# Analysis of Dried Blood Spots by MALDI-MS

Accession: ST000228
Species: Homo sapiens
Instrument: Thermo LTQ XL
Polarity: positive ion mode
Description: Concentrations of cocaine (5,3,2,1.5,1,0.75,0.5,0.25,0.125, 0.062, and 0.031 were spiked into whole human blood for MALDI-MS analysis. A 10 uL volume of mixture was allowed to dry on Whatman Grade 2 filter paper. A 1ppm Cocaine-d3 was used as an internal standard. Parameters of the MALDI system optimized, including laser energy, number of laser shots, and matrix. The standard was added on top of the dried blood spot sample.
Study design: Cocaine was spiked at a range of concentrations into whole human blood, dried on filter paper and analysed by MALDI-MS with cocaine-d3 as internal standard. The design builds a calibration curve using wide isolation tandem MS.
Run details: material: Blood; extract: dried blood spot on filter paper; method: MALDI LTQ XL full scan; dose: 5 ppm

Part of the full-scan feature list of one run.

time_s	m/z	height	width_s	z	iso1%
32	428.1	2.5e4	2	1	33
32	338.2	2.4e4	2	-	-
32	294.2	2.3e4	2	-	-
32	183.1	2.3e4	2	-	-
32	330.2	2.1e4	2	-	-
32	337.1	2.0e4	3	-	-
32	186.2	2.0e4	2	-	-
32	351.1	1.9e4	4	-	-
32	471.1	1.8e4	2	-	-
32	175.4	1.8e4	2	-	-
32	298.1	1.7e4	2	-	-
32	276.2	1.6e4	3	-	-
32	484.9	1.6e4	3	-	-
32	182.2	1.5e4	2	-	-
32	409.1	1.5e4	3	-	-
32	342.1	1.5e4	3	-	-
32	410.2	1.3e4	3	-	-
32	486.0	1.2e4	4	-	-
32	220.0	1.2e4	3	-	-
32	156.1	1.2e4	2	-	-
32	403.2	1.1e4	2	-	-
32	451.2	1.0e4	4	-	-
32	384.2	1.0e4	6	-	-
32	285.3	9.4e3	3	-	-
32	174.1	9.0e3	3	-	-
32	436.1	8.8e3	4	-	-
32	173.3	8.1e3	2	-	-
32	402.9	7.8e3	3	-	-
32	147.1	6.4e3	3	-	-
32	148.1	6.2e3	2	-	-
32	413.7	6.0e3	2	-	-
32	248.8	5.9e3	2	-	-
32	105.8	4.6e3	2	-	-
33	348.2	5.3e4	2	-	-
33	369.4	3.9e4	2	1	40
33	404.0	3.6e4	2	-	-
33	350.2	3.4e4	2	-	-
33	399.1	3.0e4	3	-	-
33	176.2	2.7e4	2	-	-
33	398.0	2.6e4	2	-	-
33	263.2	2.5e4	2	-	-
33	257.3	2.3e4	2	-	-
33	154.6	2.3e4	2	-	-
33	186.6	2.1e4	1	-	-
33	308.3	1.9e4	2	-	-
33	370.3	1.7e4	2	-	-
33	368.4	1.7e4	3	-	-
33	311.6	1.6e4	2	-	-
33	397.2	1.5e4	2	-	-
33	400.2	1.5e4	2	-	-
33	421.2	1.4e4	4	-	-
33	253.4	1.4e4	2	-	-
33	396.2	1.4e4	2	-	-
33	180.7	1.4e4	2	-	-
33	198.7	1.3e4	2	-	-
33	160.4	1.2e4	2	-	-
33	209.4	1.2e4	2	-	-
33	325.2	1.2e4	3	-	-
33	129.5	1.2e4	2	-	-
33	299.2	1.2e4	2	-	-
33	347.3	1.2e4	2	-	-
33	283.4	1.2e4	2	-	-
33	414.3	1.1e4	3	-	-
33	132.7	8.2e3	2	-	-
33	194.5	8.1e3	2	-	-
33	451.7	7.7e3	2	-	-
33	114.3	6.7e3	2	-	-
33	200.5	6.5e3	1	-	-
33	286.5	6.5e3	2	-	-
33	168.6	5.6e3	2	-	-
33	97.4	4.7e3	2	-	-
33	116.3	2.9e3	3	-	-
33	86.3	1.4e3	2	-	-
33	85.5	8.9e2	2	-	-
33	92.4	3.3e2	2	-	-
33	380.9	5.8e4	2	1	38
33	138.9	5.6e4	2	-	-
33	218.1	2.9e4	2	-	-
33	188.6	2.6e4	1	-	-
33	412.2	2.5e4	2	1	42
33	162.0	2.1e4	2	-	-
33	161.6	1.9e4	2	-	-
33	160.0	1.8e4	2	-	-
33	396.5	1.6e4	2	-	-
33	196.0	1.6e4	2	-	-
33	396.9	1.5e4	2	-	-
33	161.3	1.4e4	2	-	-
33	159.2	1.3e4	2	-	-
33	174.7	1.3e4	2	-	-
33	219.2	1.3e4	2	-	-
33	161.0	1.2e4	2	-	-
33	196.6	1.0e4	2	-	-
33	258.9	9.6e3	2	-	-
33	171.3	8.8e3	3	-	-
33	131.4	8.0e3	2	-	-
33	158.2	7.0e3	2	-	-
33	201.5	6.4e3	3	-	-
33	150.2	3.9e3	5	-	-
